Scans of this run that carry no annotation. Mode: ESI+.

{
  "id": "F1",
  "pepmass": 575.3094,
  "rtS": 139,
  "peak_list": [[70.0675, 13], [120.0826, 29], [198.1234, 11], [217.1345, 100], [226.1207, 40], [234.1091, 16], [245.1301, 56], [246.1364, 13], [323.1711, 11], [331.1635, 61], [332.1633, 12], [359.2109, 14], [428.2132, 89], [429.2125, 16]]
}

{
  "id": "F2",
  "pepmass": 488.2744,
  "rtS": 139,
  "peak_list": [[70.0658, 12], [120.0820, 23], [130.0547, 10], [147.0767, 27], [195.1126, 9], [211.1434, 16], [217.1344, 73], [227.1034, 10], [233.1315, 6], [244.1326, 78], [245.1257, 51], [261.1259, 8], [341.1826, 100], [342.1884, 12]]
}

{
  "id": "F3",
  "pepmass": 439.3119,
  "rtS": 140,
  "peak_list": [[86.0984, 11], [116.0706, 12], [127.0623, 9], [142.0827, 7], [183.1483, 80], [197.1241, 12], [200.1393, 10], [211.1439, 100], [212.1495, 8], [213.1244, 43], [214.1204, 10], [217.1186, 10], [229.1561, 83], [326.2057, 41]]
}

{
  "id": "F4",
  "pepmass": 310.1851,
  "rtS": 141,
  "peak_list": [[70.0652, 15], [84.0806, 21], [98.0610, 12], [104.0543, 18], [116.0691, 9], [120.0805, 40], [147.1149, 40], [148.1157, 15], [154.1107, 9], [176.1218, 10], [217.1327, 46], [218.1392, 16], [226.1536, 27], [244.1662, 100]]
}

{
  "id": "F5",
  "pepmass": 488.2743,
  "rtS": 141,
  "peak_list": [[70.0682, 16], [120.0820, 39], [130.0497, 7], [147.0779, 13], [183.1492, 7], [211.1450, 11], [217.1327, 74], [218.1353, 11], [233.1268, 11], [244.1312, 100], [245.1262, 48], [246.1310, 7], [341.1822, 86], [342.1842, 11]]
}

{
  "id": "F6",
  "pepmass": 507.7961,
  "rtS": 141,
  "peak_list": [[155.0960, 18], [208.1078, 22], [217.1185, 100], [227.1209, 25], [237.1336, 22], [245.1328, 21], [255.1179, 20], [263.1356, 18], [266.1245, 19], [314.1710, 74], [346.1534, 20], [363.1820, 24], [392.1667, 27], [474.2015, 29]]
}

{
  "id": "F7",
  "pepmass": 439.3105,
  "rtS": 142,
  "peak_list": [[70.0700, 25], [86.0962, 17], [98.0628, 13], [110.0716, 13], [126.0639, 9], [183.1505, 100], [200.1244, 11], [211.1434, 63], [213.1205, 24], [229.1556, 97], [230.1616, 18], [324.2355, 10], [326.2115, 59], [328.1469, 10]]
}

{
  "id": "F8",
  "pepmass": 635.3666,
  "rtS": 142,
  "peak_list": [[86.0984, 6], [181.0964, 6], [183.1535, 6], [217.1192, 20], [229.1515, 7], [244.1358, 7], [294.1853, 7], [296.1677, 12], [314.1731, 100], [315.1765, 16], [322.1750, 8], [341.1837, 15], [360.1902, 6], [419.2189, 6]]
}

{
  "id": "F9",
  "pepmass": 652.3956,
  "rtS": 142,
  "peak_list": [[70.0672, 5], [208.1111, 14], [217.1199, 25], [226.1173, 7], [244.1318, 6], [314.1725, 100], [315.1752, 15], [321.1971, 11], [322.1801, 16], [339.2033, 21], [340.1959, 7], [427.2537, 7], [634.3587, 10], [635.3584, 6]]
}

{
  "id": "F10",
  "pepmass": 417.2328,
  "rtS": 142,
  "peak_list": [[116.0729, 28], [120.0876, 34], [127.0888, 44], [155.0843, 100], [173.0920, 16], [183.0832, 14], [202.1107, 15], [211.1463, 25], [216.1278, 32], [217.1297, 24], [244.1760, 13], [245.1457, 18], [270.1495, 16], [271.1494, 18]]
}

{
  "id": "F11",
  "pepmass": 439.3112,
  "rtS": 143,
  "peak_list": [[116.0737, 8], [126.0555, 7], [183.1502, 100], [184.1487, 6], [193.1266, 7], [195.1134, 11], [199.1159, 8], [211.1464, 78], [212.1592, 7], [213.1238, 8], [229.1570, 59], [230.1570, 8], [326.2085, 59], [327.2089, 11]]
}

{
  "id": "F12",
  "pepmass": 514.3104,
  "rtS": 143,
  "peak_list": [[155.0870, 2], [159.0778, 8], [169.1318, 3], [183.1469, 3], [187.0730, 14], [188.0731, 2], [229.1565, 100], [230.1588, 17], [241.1195, 3], [284.1276, 5], [302.1527, 3], [328.2160, 2], [415.2239, 5]]
}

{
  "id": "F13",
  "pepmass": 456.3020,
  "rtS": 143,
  "peak_list": [[115.0872, 16], [169.1391, 18], [197.1302, 26], [198.1308, 25], [226.1194, 68], [227.1199, 14], [242.1520, 45], [243.1407, 21], [244.1341, 22], [260.1653, 21], [263.1407, 26], [357.2158, 100], [358.2135, 15], [360.1991, 16]]
}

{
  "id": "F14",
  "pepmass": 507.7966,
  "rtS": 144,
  "peak_list": [[70.0687, 21], [110.0716, 37], [125.0748, 36], [181.0998, 43], [213.1275, 35], [217.1180, 100], [227.1177, 24], [314.1712, 76], [328.1669, 38], [345.1710, 21], [346.1595, 23], [363.1786, 35], [443.2187, 23], [474.2098, 35]]
}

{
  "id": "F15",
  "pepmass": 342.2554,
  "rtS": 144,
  "peak_list": [[70.0674, 9], [98.0611, 3], [151.8247, 3], [168.1529, 4], [183.1513, 11], [193.1000, 3], [196.1232, 4], [199.1788, 4], [211.1513, 9], [229.1557, 100], [230.1568, 22], [237.0996, 4], [252.1184, 4], [254.1387, 5]]
}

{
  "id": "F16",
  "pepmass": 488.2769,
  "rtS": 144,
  "peak_list": [[136.0764, 14], [141.1086, 11], [173.0983, 16], [183.1512, 34], [211.1432, 47], [212.0922, 11], [217.1397, 23], [233.1287, 100], [244.1294, 18], [245.1313, 12], [261.1217, 49], [262.1325, 20], [279.1356, 21], [341.1823, 22]]
}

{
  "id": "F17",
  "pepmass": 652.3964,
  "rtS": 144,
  "peak_list": [[70.0687, 7], [181.0989, 8], [208.1069, 12], [217.1203, 18], [226.1139, 10], [229.1506, 8], [244.1299, 7], [276.1669, 8], [314.1704, 100], [315.1773, 14], [321.1898, 11], [322.1794, 14], [323.1805, 7], [339.1988, 7]]
}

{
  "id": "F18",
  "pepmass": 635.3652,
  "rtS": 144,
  "peak_list": [[70.0687, 6], [145.0459, 6], [181.0992, 6], [209.0922, 6], [217.1195, 39], [218.1209, 13], [229.1545, 9], [244.1327, 8], [294.1838, 6], [296.1592, 7], [314.1734, 100], [315.1781, 10], [341.1813, 39], [391.2321, 6]]
}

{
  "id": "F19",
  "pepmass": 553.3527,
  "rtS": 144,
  "peak_list": [[183.1451, 18], [211.1454, 26], [212.1054, 28], [213.1159, 12], [226.1198, 12], [229.1550, 100], [230.1522, 9], [244.1338, 20], [245.1233, 10], [309.1469, 18], [325.1865, 27], [326.1824, 10], [343.1949, 15], [440.2474, 22]]
}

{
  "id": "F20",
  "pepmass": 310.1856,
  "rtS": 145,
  "peak_list": [[70.0661, 20], [84.0807, 24], [120.0857, 26], [129.1037, 12], [130.0890, 14], [147.1141, 38], [148.1215, 8], [181.0971, 10], [217.1355, 32], [218.1389, 14], [226.1574, 18], [244.1685, 100], [245.1678, 8], [300.1716, 13]]
}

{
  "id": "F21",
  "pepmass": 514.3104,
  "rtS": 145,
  "peak_list": [[72.0835, 9], [142.0830, 6], [155.0887, 6], [159.0785, 10], [169.1378, 11], [173.1149, 7], [187.0752, 15], [211.1462, 5], [229.1553, 100], [230.1485, 10], [241.1241, 6], [244.1322, 8], [267.1131, 7], [349.6905, 5]]
}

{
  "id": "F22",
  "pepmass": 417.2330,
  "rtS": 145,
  "peak_list": [[70.0679, 11], [116.0768, 5], [120.0829, 11], [127.0877, 51], [155.0826, 100], [156.0834, 11], [185.1588, 5], [188.2242, 5], [202.1129, 5], [216.1248, 23], [217.1317, 11], [245.1321, 6], [263.1354, 5], [392.2377, 4]]
}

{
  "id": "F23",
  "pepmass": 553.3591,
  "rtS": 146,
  "peak_list": [[183.1495, 9], [184.1117, 8], [211.1483, 27], [212.1038, 37], [229.1572, 100], [230.1522, 13], [244.1378, 12], [245.1245, 8], [267.1358, 16], [309.1472, 20], [325.1924, 31], [326.1871, 9], [343.1975, 12], [440.2473, 22]]
}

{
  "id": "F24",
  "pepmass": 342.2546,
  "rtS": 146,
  "peak_list": [[70.0648, 17], [86.0976, 9], [87.1007, 6], [148.0705, 5], [168.1032, 6], [170.1423, 5], [181.0761, 8], [183.1508, 24], [195.1157, 6], [201.1716, 5], [229.1556, 100], [230.1541, 15], [231.1633, 5], [330.1383, 5]]
}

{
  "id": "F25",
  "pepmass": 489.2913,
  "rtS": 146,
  "peak_list": [[116.0707, 29], [136.0751, 61], [183.1498, 73], [211.1452, 100], [217.1346, 22], [233.1304, 91], [234.1315, 13], [245.1301, 44], [261.1244, 62], [263.1443, 10], [279.1355, 50], [280.1449, 13], [374.2155, 12], [376.1825, 14]]
}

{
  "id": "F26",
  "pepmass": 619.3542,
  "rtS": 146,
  "peak_list": [[201.1087, 7], [209.1320, 10], [226.1510, 9], [229.1010, 22], [244.1649, 100], [245.1665, 11], [263.1279, 9], [302.1525, 7], [307.1141, 7], [314.1802, 7], [376.1653, 27], [378.1604, 7], [391.2352, 15], [488.2833, 9]]
}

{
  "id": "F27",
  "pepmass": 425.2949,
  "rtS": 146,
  "peak_list": [[70.0671, 12], [86.0999, 12], [116.0696, 32], [169.1349, 68], [170.1368, 8], [183.1490, 76], [184.1555, 22], [197.1322, 79], [211.1456, 100], [215.1428, 19], [229.1488, 9], [244.1687, 9], [310.2199, 12], [312.1949, 11]]
}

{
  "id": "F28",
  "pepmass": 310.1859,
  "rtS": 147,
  "peak_list": [[70.0676, 47], [84.0804, 16], [104.0531, 11], [115.0866, 9], [120.0830, 22], [130.0873, 14], [147.1134, 55], [181.1011, 8], [217.1383, 43], [218.1383, 8], [226.1559, 19], [244.1670, 100], [245.1434, 9], [300.1747, 17]]
}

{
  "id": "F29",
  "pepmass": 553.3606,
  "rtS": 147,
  "peak_list": [[167.0826, 8], [183.1492, 14], [184.1075, 9], [211.1434, 21], [212.1054, 36], [229.1564, 100], [230.1609, 11], [267.1344, 10], [308.1623, 9], [309.1455, 17], [325.1875, 25], [326.1826, 7], [343.2004, 9], [440.2487, 17]]
}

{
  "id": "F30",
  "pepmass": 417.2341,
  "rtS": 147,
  "peak_list": [[70.0687, 9], [116.0722, 8], [120.0831, 9], [127.0886, 83], [128.0852, 7], [155.0825, 100], [156.0851, 12], [157.0858, 6], [217.1339, 9], [245.1340, 5], [263.1373, 10], [273.1368, 5], [274.1547, 8], [302.1547, 6]]
}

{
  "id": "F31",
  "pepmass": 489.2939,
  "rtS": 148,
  "peak_list": [[70.0663, 9], [116.0728, 17], [136.0760, 38], [183.1498, 49], [211.1442, 84], [212.1450, 9], [233.1299, 100], [234.1303, 9], [261.1262, 92], [262.1247, 11], [263.1372, 13], [279.1364, 21], [280.1363, 7], [376.1819, 11]]
}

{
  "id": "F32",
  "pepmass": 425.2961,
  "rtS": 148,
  "peak_list": [[86.0998, 8], [98.0611, 9], [116.0729, 10], [167.1481, 4], [169.1331, 52], [170.1411, 5], [183.1497, 85], [184.1557, 6], [197.1278, 35], [198.1262, 5], [211.1463, 100], [212.1491, 9], [215.1372, 19], [310.2096, 8]]
}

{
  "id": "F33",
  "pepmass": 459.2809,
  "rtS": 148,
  "peak_list": [[70.0695, 7], [72.0836, 5], [169.1372, 23], [179.0949, 4], [183.1522, 6], [197.1278, 12], [229.1516, 8], [263.1420, 100], [264.1404, 11], [265.1481, 5], [342.1866, 8], [348.1945, 8], [360.1908, 70], [361.1971, 16]]
}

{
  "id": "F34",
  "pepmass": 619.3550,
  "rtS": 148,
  "peak_list": [[98.0611, 8], [120.0892, 9], [147.1123, 12], [201.1135, 12], [226.1611, 20], [229.1010, 16], [244.1667, 100], [245.1639, 12], [341.1811, 9], [358.1670, 10], [376.1688, 29], [377.1631, 11], [391.2322, 14], [488.2899, 20]]
}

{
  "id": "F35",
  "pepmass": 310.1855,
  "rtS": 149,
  "peak_list": [[70.0679, 43], [84.0826, 12], [104.0536, 11], [120.0842, 37], [129.1033, 8], [130.0893, 12], [147.1149, 42], [148.1121, 6], [181.1006, 9], [217.1377, 39], [226.1565, 27], [244.1693, 100], [245.1663, 18], [300.1697, 15]]
}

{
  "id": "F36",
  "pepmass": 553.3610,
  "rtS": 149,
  "peak_list": [[167.0832, 6], [183.1499, 13], [184.1120, 7], [195.0768, 7], [211.1463, 14], [212.1058, 30], [229.1567, 100], [230.1587, 10], [308.1619, 5], [309.1477, 14], [325.1886, 21], [326.1777, 7], [343.2001, 10], [440.2520, 15]]
}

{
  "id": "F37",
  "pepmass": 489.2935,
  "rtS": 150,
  "peak_list": [[70.0672, 11], [116.0725, 21], [136.0771, 65], [183.1502, 65], [211.1455, 100], [212.1501, 13], [233.1284, 98], [234.1334, 9], [245.1299, 27], [261.1250, 84], [263.1399, 22], [279.1359, 46], [374.2097, 11], [376.1836, 13]]
}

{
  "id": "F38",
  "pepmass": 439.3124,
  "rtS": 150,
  "peak_list": [[70.0665, 9], [86.0970, 16], [98.0611, 11], [116.0729, 9], [126.0534, 10], [183.1500, 98], [195.1096, 8], [211.1447, 82], [212.1477, 9], [229.1554, 100], [230.1563, 21], [324.2300, 6], [326.2097, 84], [327.2088, 20]]
}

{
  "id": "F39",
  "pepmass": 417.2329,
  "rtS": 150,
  "peak_list": [[70.0674, 14], [71.0753, 6], [116.0699, 25], [120.0855, 13], [127.0891, 65], [155.0215, 5], [155.0825, 100], [156.0849, 5], [217.1327, 9], [218.1312, 5], [223.0823, 6], [263.1399, 7], [274.1572, 16], [302.1538, 5]]
}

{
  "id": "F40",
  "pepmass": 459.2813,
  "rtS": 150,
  "peak_list": [[70.0656, 7], [126.0580, 4], [169.1347, 34], [195.1151, 4], [197.1299, 17], [198.1282, 2], [220.1031, 2], [229.1528, 3], [263.1400, 100], [264.1443, 14], [348.1960, 3], [360.1949, 66], [361.2006, 9], [362.2010, 6]]
}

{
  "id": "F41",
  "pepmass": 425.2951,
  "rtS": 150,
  "peak_list": [[86.0985, 26], [116.0745, 20], [169.1347, 47], [171.1372, 8], [183.1493, 52], [197.1250, 60], [203.1047, 9], [211.1486, 100], [212.1539, 24], [215.1437, 17], [229.1570, 9], [289.0039, 18], [310.2122, 21], [312.1890, 14]]
}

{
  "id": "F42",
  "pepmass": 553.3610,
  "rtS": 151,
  "peak_list": [[167.0837, 9], [183.1521, 18], [184.1119, 11], [195.0814, 10], [211.1462, 24], [212.1050, 38], [229.1564, 100], [230.1583, 10], [267.1372, 8], [309.1494, 19], [325.1890, 20], [326.1867, 8], [343.2010, 10], [440.2528, 18]]
}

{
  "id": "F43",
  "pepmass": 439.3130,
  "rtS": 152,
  "peak_list": [[70.0660, 7], [86.0975, 11], [98.0626, 8], [126.0582, 2], [183.1511, 46], [184.1524, 5], [195.1142, 3], [211.1461, 43], [212.1524, 6], [229.1566, 100], [230.1641, 10], [324.2372, 2], [326.2086, 75], [327.2099, 10]]
}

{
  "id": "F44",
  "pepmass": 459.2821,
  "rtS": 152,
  "peak_list": [[70.0664, 8], [98.0595, 7], [126.0580, 4], [166.0911, 4], [169.1361, 24], [195.1143, 4], [197.1299, 24], [198.1323, 3], [263.1414, 100], [264.1453, 12], [348.1975, 3], [360.1936, 71], [361.1966, 8], [362.1975, 3]]
}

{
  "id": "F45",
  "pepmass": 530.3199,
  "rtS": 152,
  "peak_list": [[127.0841, 23], [155.0820, 31], [184.1543, 8], [188.1108, 7], [217.1362, 18], [229.1550, 100], [230.1609, 26], [245.1309, 15], [274.1578, 15], [276.0838, 8], [284.1501, 8], [286.1758, 18], [301.1324, 17], [383.2331, 21]]
}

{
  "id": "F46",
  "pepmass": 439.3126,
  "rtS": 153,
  "peak_list": [[70.0667, 7], [86.0975, 10], [98.0614, 7], [116.0741, 3], [126.0559, 4], [183.1504, 44], [184.1538, 3], [195.1189, 3], [211.1457, 34], [212.1483, 4], [229.1565, 100], [230.1595, 11], [326.2093, 75], [327.2119, 15]]
}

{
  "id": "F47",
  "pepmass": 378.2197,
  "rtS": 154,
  "peak_list": [[70.0659, 16], [86.0975, 47], [125.0699, 18], [139.0903, 16], [157.0603, 32], [167.0824, 52], [175.0747, 27], [184.1109, 23], [195.0791, 16], [203.0664, 41], [212.1055, 44], [229.1572, 100], [264.1340, 19], [309.1450, 27]]
}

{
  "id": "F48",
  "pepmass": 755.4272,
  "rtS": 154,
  "peak_list": [[86.0969, 8], [167.0832, 14], [184.1089, 14], [195.0760, 8], [203.0678, 6], [212.1054, 67], [213.1058, 7], [229.1554, 100], [230.1591, 14], [309.1517, 11], [316.1499, 7], [343.1977, 12], [440.2494, 77], [441.2517, 18]]
}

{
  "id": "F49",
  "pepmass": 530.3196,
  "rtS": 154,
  "peak_list": [[127.0952, 20], [128.1022, 8], [140.0692, 12], [155.0820, 28], [217.1356, 19], [229.1560, 100], [230.1600, 15], [234.1060, 7], [245.1351, 10], [256.1446, 8], [286.1768, 8], [383.2292, 27], [384.2357, 9], [484.2953, 8]]
}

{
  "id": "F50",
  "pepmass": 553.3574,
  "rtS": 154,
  "peak_list": [[97.0664, 12], [200.1402, 35], [211.1414, 22], [212.1073, 21], [213.1022, 12], [220.1409, 12], [229.1538, 100], [230.1601, 21], [244.1326, 15], [311.6776, 13], [325.1889, 12], [326.2045, 87], [327.2085, 13], [441.2512, 14]]
}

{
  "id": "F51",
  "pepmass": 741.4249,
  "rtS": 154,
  "peak_list": [[70.0687, 21], [183.1493, 15], [215.0824, 13], [217.1309, 16], [230.1133, 100], [252.1329, 25], [284.1416, 12], [302.1497, 11], [337.2254, 29], [365.2194, 37], [366.2208, 12], [484.2890, 44], [512.2871, 46], [513.2913, 29]]
}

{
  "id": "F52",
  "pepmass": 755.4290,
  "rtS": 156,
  "peak_list": [[86.0980, 8], [167.0831, 9], [184.1098, 15], [203.0676, 5], [212.1052, 64], [213.1066, 6], [229.1563, 100], [230.1574, 11], [309.1472, 7], [343.1956, 7], [413.2048, 6], [440.2524, 62], [441.2559, 15], [527.2435, 6]]
}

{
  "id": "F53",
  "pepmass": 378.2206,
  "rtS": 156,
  "peak_list": [[70.0663, 53], [86.0983, 25], [122.0565, 26], [157.0638, 37], [167.0833, 74], [175.0694, 40], [183.1531, 20], [195.0752, 30], [203.0707, 53], [212.1050, 69], [229.1563, 100], [239.1339, 41], [264.1371, 18], [309.1495, 30]]
}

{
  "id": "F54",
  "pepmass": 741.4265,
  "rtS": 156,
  "peak_list": [[155.0812, 18], [183.1493, 10], [217.1344, 8], [230.1153, 100], [245.1329, 10], [302.1546, 12], [337.2268, 24], [365.2186, 30], [399.1980, 9], [484.2903, 28], [485.2909, 15], [512.2852, 32], [513.2915, 17], [594.3260, 10]]
}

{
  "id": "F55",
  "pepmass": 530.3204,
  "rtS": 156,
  "peak_list": [[120.0817, 7], [127.0883, 17], [155.0819, 36], [217.1351, 11], [229.1555, 100], [230.1614, 11], [243.0797, 5], [245.1322, 6], [284.1449, 10], [286.1796, 9], [302.1515, 8], [371.2038, 5], [383.2315, 27], [384.2322, 7]]
}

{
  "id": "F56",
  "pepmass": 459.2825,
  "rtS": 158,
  "peak_list": [[70.0655, 7], [72.0806, 2], [98.0615, 6], [126.0569, 3], [166.0910, 3], [169.1354, 23], [195.1190, 3], [197.1284, 12], [198.1332, 3], [263.1406, 100], [264.1458, 11], [360.1930, 50], [361.1948, 11], [362.1951, 3]]
}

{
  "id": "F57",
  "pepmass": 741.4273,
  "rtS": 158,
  "peak_list": [[155.0805, 40], [183.1509, 32], [184.1525, 12], [230.1144, 100], [337.2247, 40], [365.2149, 47], [371.2132, 12], [415.2183, 16], [440.2466, 13], [484.2998, 29], [512.2823, 58], [513.2947, 14], [594.3097, 12], [595.3358, 13]]
}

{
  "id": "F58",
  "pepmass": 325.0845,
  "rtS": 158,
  "peak_list": [[129.0622, 10], [138.0997, 7], [146.0269, 33], [148.0213, 7], [172.0438, 41], [173.0480, 8], [174.0519, 7], [180.0497, 14], [183.1091, 6], [190.0339, 100], [194.0489, 6], [205.0505, 6], [211.0908, 7], [224.0096, 6]]
}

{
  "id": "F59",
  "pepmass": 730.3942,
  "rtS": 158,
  "peak_list": [[147.1145, 9], [209.1263, 3], [215.0915, 3], [217.1348, 22], [218.1406, 5], [226.1546, 11], [244.1683, 100], [245.1638, 8], [340.1329, 15], [341.1429, 4], [391.2318, 8], [459.2088, 5], [488.2867, 12], [489.2986, 3]]
}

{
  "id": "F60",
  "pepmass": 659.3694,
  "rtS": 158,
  "peak_list": [[141.1063, 14], [169.0985, 23], [199.1102, 26], [217.1340, 15], [227.1037, 37], [229.1145, 11], [245.1201, 14], [298.1622, 11], [316.1702, 13], [324.2260, 10], [344.1821, 100], [346.1921, 7], [445.2412, 7], [491.2486, 9]]
}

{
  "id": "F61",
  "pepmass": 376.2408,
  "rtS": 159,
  "peak_list": [[70.0634, 17], [120.0838, 11], [167.0847, 8], [184.1455, 8], [186.0968, 10], [217.1374, 12], [227.1487, 9], [229.1573, 100], [230.1481, 9], [245.1260, 8], [258.1477, 9], [263.1487, 15], [281.1371, 8], [311.0813, 8]]
}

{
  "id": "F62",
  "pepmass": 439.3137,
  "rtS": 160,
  "peak_list": [[70.0670, 6], [86.0981, 11], [98.0599, 4], [116.0722, 9], [126.0555, 2], [183.1512, 90], [184.1550, 8], [211.1470, 100], [212.1489, 8], [229.1563, 16], [324.2292, 4], [326.2093, 13]]
}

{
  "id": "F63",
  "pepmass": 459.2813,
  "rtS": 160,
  "peak_list": [[70.0678, 18], [98.0608, 8], [126.0549, 5], [167.1183, 3], [169.1352, 37], [170.1383, 6], [195.1214, 4], [197.1283, 24], [251.1438, 4], [263.1409, 100], [264.1439, 12], [360.1961, 71], [361.1967, 16], [364.2165, 6]]
}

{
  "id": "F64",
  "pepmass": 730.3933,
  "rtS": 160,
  "peak_list": [[70.0675, 5], [129.1032, 7], [147.1131, 8], [217.1342, 23], [226.1584, 19], [243.0809, 4], [244.1672, 100], [245.1663, 13], [340.1337, 20], [341.1405, 5], [391.2325, 8], [459.2095, 7], [487.1976, 5], [488.2870, 16]]
}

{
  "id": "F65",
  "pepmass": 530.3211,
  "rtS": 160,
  "peak_list": [[70.0670, 10], [120.0820, 15], [127.0900, 14], [155.0836, 37], [217.1381, 15], [229.1565, 100], [230.1617, 22], [245.1312, 13], [284.1411, 8], [286.1787, 25], [287.1768, 7], [302.1494, 11], [383.2302, 37], [384.2364, 8]]
}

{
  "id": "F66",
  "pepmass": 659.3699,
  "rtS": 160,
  "peak_list": [[141.1054, 18], [169.0997, 33], [199.1085, 15], [217.1354, 8], [227.1041, 39], [229.1217, 20], [245.1290, 12], [316.1661, 13], [326.1856, 8], [344.1840, 100], [345.1852, 12], [413.2127, 7], [491.2494, 10], [492.2616, 7]]
}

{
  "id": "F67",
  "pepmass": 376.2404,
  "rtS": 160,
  "peak_list": [[70.0672, 30], [72.0783, 12], [103.0536, 10], [116.0692, 8], [120.0846, 39], [127.9352, 10], [136.0775, 7], [156.0794, 8], [212.1016, 10], [212.1666, 9], [217.1345, 15], [229.1549, 100], [235.1214, 8], [267.1969, 8]]
}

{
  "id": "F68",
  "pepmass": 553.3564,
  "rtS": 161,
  "peak_list": [[70.0653, 15], [183.1502, 14], [200.1363, 17], [211.1478, 28], [213.1271, 18], [229.1566, 77], [230.1766, 11], [233.1027, 8], [326.2068, 100], [344.1943, 12], [368.6545, 9], [439.1965, 17], [440.1962, 11], [534.2720, 8]]
}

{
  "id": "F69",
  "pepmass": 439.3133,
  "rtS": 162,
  "peak_list": [[70.0677, 8], [86.0967, 8], [98.0618, 3], [116.0720, 7], [183.1515, 89], [184.1542, 7], [211.1464, 100], [212.1472, 7], [229.1551, 16], [230.1556, 3], [324.2302, 6], [326.2092, 13]]
}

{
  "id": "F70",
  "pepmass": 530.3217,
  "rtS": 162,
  "peak_list": [[120.0821, 9], [127.0882, 20], [155.0830, 33], [217.1375, 12], [229.1558, 100], [230.1590, 7], [245.1329, 7], [284.1376, 5], [286.1791, 26], [287.1825, 4], [302.1553, 8], [383.2298, 20], [384.2366, 5], [393.2138, 5]]
}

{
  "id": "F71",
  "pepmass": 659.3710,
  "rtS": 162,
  "peak_list": [[141.1028, 13], [169.0981, 27], [199.1092, 11], [217.1362, 6], [227.1045, 27], [229.1201, 15], [245.1268, 6], [247.1296, 6], [298.1581, 8], [316.1692, 9], [326.1691, 4], [344.1844, 100], [345.1826, 12], [491.2474, 8]]
}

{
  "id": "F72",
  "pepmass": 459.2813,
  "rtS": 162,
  "peak_list": [[70.0679, 9], [102.0904, 3], [166.0846, 3], [169.1316, 37], [170.1402, 3], [195.1156, 7], [197.1275, 12], [229.1198, 4], [263.1412, 100], [264.1435, 9], [294.1842, 3], [360.1934, 42], [361.1962, 9], [364.2158, 4]]
}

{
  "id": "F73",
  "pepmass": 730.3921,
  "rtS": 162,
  "peak_list": [[165.0676, 8], [181.1305, 7], [217.1338, 23], [226.1543, 13], [229.1522, 8], [240.1417, 7], [244.1669, 100], [245.1057, 9], [340.1287, 17], [379.2040, 7], [383.2269, 8], [391.1500, 7], [488.2885, 11], [531.3104, 9]]
}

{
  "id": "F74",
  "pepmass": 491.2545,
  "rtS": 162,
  "peak_list": [[104.0566, 18], [181.0981, 16], [183.1520, 16], [201.1082, 45], [217.1347, 100], [218.1382, 29], [229.1055, 41], [245.1282, 82], [263.1420, 50], [358.1581, 23], [359.1578, 17], [360.1906, 25], [376.1712, 73], [377.1705, 27]]
}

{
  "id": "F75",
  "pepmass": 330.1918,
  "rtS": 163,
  "peak_list": [[70.0669, 18], [120.0830, 27], [137.0753, 11], [141.1017, 28], [169.0970, 100], [183.1121, 17], [194.0931, 11], [199.1028, 11], [214.1297, 10], [217.1388, 28], [245.1347, 43], [270.1640, 36], [298.1601, 37], [316.1648, 12]]
}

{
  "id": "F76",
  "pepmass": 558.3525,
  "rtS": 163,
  "peak_list": [[166.0846, 5], [171.1510, 6], [172.1518, 4], [195.1151, 9], [199.1422, 5], [201.1264, 4], [217.1323, 4], [229.1493, 7], [230.1589, 4], [253.1172, 4], [263.1419, 72], [264.1400, 17], [360.1900, 100], [361.1967, 18]]
}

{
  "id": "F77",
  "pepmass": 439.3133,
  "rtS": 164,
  "peak_list": [[70.0650, 5], [86.0990, 8], [98.0600, 3], [116.0738, 8], [126.0560, 2], [183.1507, 100], [184.1535, 9], [211.1463, 98], [212.1492, 11], [229.1553, 36], [230.1626, 4], [324.2245, 7], [326.2075, 17], [327.2042, 6]]
}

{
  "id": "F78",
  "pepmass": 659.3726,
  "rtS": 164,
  "peak_list": [[120.0843, 6], [141.1021, 10], [169.0991, 19], [199.1085, 14], [217.1326, 7], [227.1044, 28], [229.1189, 9], [245.1264, 7], [247.1280, 6], [298.1596, 5], [316.1655, 10], [344.1841, 100], [345.1859, 10], [491.2519, 9]]
}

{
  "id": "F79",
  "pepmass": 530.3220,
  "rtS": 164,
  "peak_list": [[120.0831, 4], [127.0897, 10], [155.0830, 24], [183.1432, 4], [217.1338, 8], [229.1559, 100], [230.1594, 8], [245.1310, 7], [284.1394, 3], [286.1780, 13], [302.1488, 6], [337.2259, 6], [383.2307, 11], [384.2436, 4]]
}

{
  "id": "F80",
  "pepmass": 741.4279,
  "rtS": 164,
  "peak_list": [[155.0811, 22], [183.1485, 19], [230.1160, 100], [240.1726, 18], [252.1360, 22], [284.1374, 17], [302.1496, 18], [337.2275, 59], [365.2177, 38], [440.2537, 17], [484.2935, 66], [485.2947, 16], [512.2865, 54], [513.2902, 26]]
}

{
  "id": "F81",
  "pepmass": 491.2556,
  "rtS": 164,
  "peak_list": [[104.0551, 23], [116.0702, 15], [120.0838, 49], [181.0994, 34], [201.1057, 47], [203.0937, 12], [217.1354, 87], [229.1019, 44], [245.1284, 73], [263.1450, 44], [328.1714, 19], [360.1883, 18], [376.1689, 100], [377.1685, 21]]
}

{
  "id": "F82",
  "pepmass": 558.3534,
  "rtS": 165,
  "peak_list": [[70.0686, 6], [98.0595, 5], [120.0821, 3], [167.1148, 4], [171.1515, 7], [195.1152, 4], [197.1238, 4], [217.1369, 4], [263.1399, 86], [264.1433, 11], [265.1456, 5], [326.2026, 5], [360.1942, 100], [361.1952, 16]]
}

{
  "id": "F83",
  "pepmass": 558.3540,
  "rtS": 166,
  "peak_list": [[126.0568, 7], [166.0873, 3], [171.1506, 10], [195.1094, 4], [197.1288, 4], [199.1445, 6], [213.1184, 3], [263.1412, 100], [264.1476, 16], [265.1431, 4], [327.2032, 8], [360.1942, 88], [361.1927, 24], [515.4606, 3]]
}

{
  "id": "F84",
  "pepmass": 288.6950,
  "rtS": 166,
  "peak_list": [[70.0678, 13], [86.0984, 11], [110.0729, 100], [116.0738, 43], [162.0679, 11], [178.1337, 89], [188.0756, 11], [206.1288, 24], [221.1537, 15], [223.1554, 76], [225.1718, 10], [231.1504, 10], [234.2130, 14], [251.1546, 10]]
}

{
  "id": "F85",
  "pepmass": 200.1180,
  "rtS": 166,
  "peak_list": [[129.0694, 13], [130.0664, 13], [145.0535, 23], [156.0792, 24], [158.0763, 7], [159.0669, 46], [160.0784, 15], [162.0598, 8], [168.0834, 18], [170.0592, 33], [171.0581, 12], [172.0793, 30], [184.0758, 100], [185.0828, 58]]
}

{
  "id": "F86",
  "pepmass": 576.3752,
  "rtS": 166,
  "peak_list": [[110.0764, 18], [116.0690, 13], [154.0711, 12], [164.9039, 11], [178.1358, 21], [183.1504, 100], [211.1443, 63], [223.1539, 91], [229.1478, 19], [251.1526, 61], [326.2087, 41], [327.2263, 13], [461.2864, 13], [574.2670, 16]]
}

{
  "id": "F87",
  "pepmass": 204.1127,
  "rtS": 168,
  "peak_list": [[68.0141, 5], [120.0474, 6], [121.0449, 4], [130.0317, 4], [145.0537, 6], [146.0611, 6], [159.0697, 100], [160.0770, 16], [163.1166, 4], [172.0708, 10], [173.0733, 5], [175.0578, 5], [178.0304, 4], [202.1210, 48]]
}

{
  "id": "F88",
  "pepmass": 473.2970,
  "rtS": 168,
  "peak_list": [[98.0611, 10], [169.1712, 6], [173.0900, 5], [183.1555, 6], [196.1055, 6], [217.1344, 29], [229.1563, 100], [230.1658, 13], [246.1251, 5], [247.0500, 9], [247.1561, 6], [360.1885, 7], [420.1459, 5], [422.2258, 6]]
}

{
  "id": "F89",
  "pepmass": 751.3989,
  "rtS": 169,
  "peak_list": [[136.0775, 16], [166.0918, 21], [169.1330, 47], [197.1296, 25], [209.1037, 13], [229.1597, 27], [233.1307, 66], [261.1263, 56], [263.1435, 68], [326.1766, 16], [360.1974, 16], [461.2354, 25], [489.2338, 100], [490.2308, 18]]
}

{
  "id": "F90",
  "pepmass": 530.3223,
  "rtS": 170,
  "peak_list": [[70.0674, 6], [120.0835, 6], [127.0891, 15], [155.0828, 22], [183.1503, 3], [217.1351, 7], [229.1571, 100], [230.1590, 7], [245.1294, 6], [274.1580, 3], [284.1404, 6], [286.1771, 5], [302.1513, 4], [383.2305, 6]]
}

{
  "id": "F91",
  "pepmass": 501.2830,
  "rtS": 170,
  "peak_list": [[120.0820, 8], [136.0739, 10], [155.0802, 29], [183.1530, 13], [184.0768, 15], [213.0885, 23], [217.1344, 19], [229.1016, 12], [230.1151, 100], [233.1347, 8], [245.1302, 10], [252.1383, 11], [261.1225, 15], [337.2253, 21]]
}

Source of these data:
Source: Pseudomonas aeruginosa
Mass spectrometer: microTOF LC
Preparation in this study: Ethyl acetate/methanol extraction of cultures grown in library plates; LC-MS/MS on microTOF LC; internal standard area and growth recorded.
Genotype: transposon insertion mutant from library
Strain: PA14
Extract: ethyl acetate/methanol
Project: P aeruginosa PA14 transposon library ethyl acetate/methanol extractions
